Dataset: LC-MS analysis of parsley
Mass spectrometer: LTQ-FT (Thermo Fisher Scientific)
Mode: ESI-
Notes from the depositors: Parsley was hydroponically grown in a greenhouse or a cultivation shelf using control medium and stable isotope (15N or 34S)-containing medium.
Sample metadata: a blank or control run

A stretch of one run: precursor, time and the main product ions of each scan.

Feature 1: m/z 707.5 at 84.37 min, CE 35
276.7 Th / 7; 277.3 Th / 62; 279.2 Th / 100;
427.5 Th / 3; 445.3 Th / 13; 447.4 Th / 9;
536.8 Th / 4; 586.1 Th / 4; 604.2 Th / 2;
645.0 Th / 3; 647.9 Th / 3; 661.2 Th / 6;
663.3 Th / 2; 671.3 Th / 2; 684.6 Th / 3;
689.2 Th / 18

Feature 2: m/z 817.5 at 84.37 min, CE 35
399.1 Th / 4; 537.3 Th / 100; 538.4 Th / 7;
561.4 Th / 38; 562.4 Th / 7; 629.4 Th / 2;
652.1 Th / 3; 690.8 Th / 2; 757.4 Th / 5;
759.9 Th / 3; 797.7 Th / 3

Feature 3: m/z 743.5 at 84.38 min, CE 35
254.4 Th / 2; 255.3 Th / 6; 256.4 Th / 2;
277.3 Th / 3; 278.3 Th / 4; 279.3 Th / 3;
280.3 Th / 3; 413.4 Th / 6; 457.1 Th / 2;
488.5 Th / 2; 507.4 Th / 17; 508.3 Th / 24;
509.3 Th / 19; 680.9 Th / 100; 726.0 Th / 6

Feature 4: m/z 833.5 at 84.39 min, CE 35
242.1 Th / 4; 255.3 Th / 52; 259.4 Th / 3;
269.2 Th / 8; 279.4 Th / 100; 297.1 Th / 30;
315.1 Th / 4; 391.3 Th / 30; 415.2 Th / 4;
553.4 Th / 96; 555.8 Th / 14; 560.9 Th / 11;
571.5 Th / 7; 572.6 Th / 7; 577.7 Th / 6;
643.1 Th / 5; 673.0 Th / 7; 717.1 Th / 14;
766.2 Th / 9; 769.1 Th / 11; 787.4 Th / 25;
789.2 Th / 4; 797.6 Th / 4; 801.5 Th / 13;
813.2 Th / 11; 833.2 Th / 9

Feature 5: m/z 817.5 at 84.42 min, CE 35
456.3 Th / 7; 487.4 Th / 4; 537.3 Th / 100;
538.7 Th / 6; 555.5 Th / 3; 561.4 Th / 49;
562.4 Th / 8; 579.4 Th / 8; 580.3 Th / 3;
715.7 Th / 3; 736.5 Th / 2; 737.7 Th / 3;
756.7 Th / 2; 771.4 Th / 7; 772.2 Th / 3;
772.9 Th / 3; 798.4 Th / 7; 799.1 Th / 5;
817.4 Th / 2

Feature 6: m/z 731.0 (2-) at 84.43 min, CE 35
219.0 Th / 25; 255.3 Th / 31; 269.0 Th / 20;
275.3 Th / 9; 281.2 Th / 9; 284.1 Th / 10;
293.3 Th / 37; 307.6 Th / 14; 325.4 Th / 100;
331.1 Th / 55; 333.1 Th / 9; 342.2 Th / 22;
381.0 Th / 12; 398.5 Th / 9; 400.2 Th / 17;
419.0 Th / 9; 423.4 Th / 35; 474.4 Th / 8;
485.2 Th / 17; 486.4 Th / 10; 531.0 Th / 17;
569.0 Th / 26; 600.2 Th / 24; 647.0 Th / 12;
658.6 Th / 12; 659.3 Th / 19; 667.5 Th / 29;
684.8 Th / 24; 685.7 Th / 9; 686.4 Th / 17;
687.5 Th / 23; 694.2 Th / 7; 714.6 Th / 22;
727.4 Th / 25; 730.9 Th / 19; 1082.0 Th / 12

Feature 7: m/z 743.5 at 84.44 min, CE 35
255.3 Th / 7; 256.4 Th / 6; 257.5 Th / 2;
277.4 Th / 4; 279.4 Th / 5; 280.3 Th / 4;
414.2 Th / 3; 426.2 Th / 2; 483.3 Th / 3;
488.6 Th / 2; 489.4 Th / 3; 507.3 Th / 13;
508.3 Th / 36; 509.2 Th / 23; 667.4 Th / 2;
681.0 Th / 100; 701.1 Th / 3; 724.9 Th / 5;
727.1 Th / 4; 727.8 Th / 2

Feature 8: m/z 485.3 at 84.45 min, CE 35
171.0 Th / 3; 239.3 Th / 3; 280.1 Th / 11;
281.3 Th / 24; 282.3 Th / 6; 385.4 Th / 2;
386.5 Th / 3; 398.5 Th / 3; 414.1 Th / 8;
419.4 Th / 3; 422.5 Th / 63; 423.5 Th / 6;
428.3 Th / 8; 429.2 Th / 25; 430.3 Th / 16;
440.1 Th / 14; 442.4 Th / 4; 448.3 Th / 4;
450.3 Th / 6; 456.3 Th / 6; 467.5 Th / 8;
468.4 Th / 12; 469.6 Th / 27; 470.5 Th / 100;
471.5 Th / 59; 472.4 Th / 5

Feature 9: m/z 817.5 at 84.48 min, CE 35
255.0 Th / 2; 281.1 Th / 3; 385.3 Th / 3;
395.2 Th / 2; 537.4 Th / 100; 538.4 Th / 9;
557.2 Th / 2; 561.4 Th / 63; 562.3 Th / 6;
577.4 Th / 3; 624.3 Th / 2; 630.6 Th / 3;
663.6 Th / 4; 691.1 Th / 3; 717.7 Th / 7;
749.5 Th / 4; 756.1 Th / 2; 767.1 Th / 3;
772.2 Th / 3; 773.3 Th / 3; 778.0 Th / 3;
780.6 Th / 4; 796.8 Th / 3; 799.1 Th / 2;
802.7 Th / 3

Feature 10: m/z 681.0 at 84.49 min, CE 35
219.1 Th / 20; 251.3 Th / 32; 267.5 Th / 39;
275.2 Th / 20; 279.2 Th / 14; 280.9 Th / 58;
282.1 Th / 25; 347.2 Th / 25; 385.2 Th / 24;
418.9 Th / 18; 431.1 Th / 42; 432.3 Th / 29;
445.2 Th / 24; 447.1 Th / 18; 463.2 Th / 33;
465.6 Th / 44; 466.6 Th / 24; 481.1 Th / 36;
523.4 Th / 22; 540.3 Th / 22; 551.6 Th / 21;
592.0 Th / 39; 596.2 Th / 48; 601.6 Th / 27;
603.2 Th / 34; 609.2 Th / 20; 612.2 Th / 60;
619.6 Th / 36; 621.3 Th / 54; 622.5 Th / 14;
627.4 Th / 22; 635.0 Th / 32; 636.2 Th / 21;
637.6 Th / 32; 661.0 Th / 23; 662.5 Th / 100

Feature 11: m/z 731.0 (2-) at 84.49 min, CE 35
219.0 Th / 42; 227.1 Th / 12; 241.4 Th / 18;
249.5 Th / 25; 255.2 Th / 45; 275.3 Th / 46;
279.5 Th / 21; 281.0 Th / 24; 293.2 Th / 100;
325.3 Th / 51; 331.1 Th / 27; 381.1 Th / 16;
411.2 Th / 15; 419.2 Th / 12; 423.0 Th / 33;
451.4 Th / 25; 481.0 Th / 17; 507.3 Th / 11;
524.5 Th / 28; 549.4 Th / 12; 554.5 Th / 12;
580.9 Th / 19; 595.1 Th / 15; 613.2 Th / 24;
663.2 Th / 11; 663.9 Th / 19; 672.8 Th / 18;
684.2 Th / 68; 686.8 Th / 83; 687.7 Th / 13;
691.0 Th / 11; 692.5 Th / 14; 711.2 Th / 43;
712.2 Th / 27; 713.3 Th / 61; 730.8 Th / 28

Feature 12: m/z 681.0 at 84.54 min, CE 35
252.4 Th / 10; 275.1 Th / 12; 280.1 Th / 14;
281.3 Th / 19; 318.9 Th / 10; 322.3 Th / 10;
329.1 Th / 10; 331.0 Th / 100; 368.9 Th / 32;
376.5 Th / 12; 381.0 Th / 20; 395.2 Th / 14;
403.2 Th / 14; 409.7 Th / 15; 418.4 Th / 10;
419.4 Th / 18; 431.1 Th / 29; 444.9 Th / 10;
522.5 Th / 15; 536.3 Th / 11; 578.3 Th / 13;
615.0 Th / 13; 617.2 Th / 19; 618.0 Th / 12;
620.8 Th / 12; 634.2 Th / 17; 635.3 Th / 12;
636.3 Th / 33; 639.5 Th / 10; 644.6 Th / 21;
645.4 Th / 24; 651.7 Th / 25; 653.4 Th / 16;
659.8 Th / 12; 661.3 Th / 13; 663.6 Th / 35
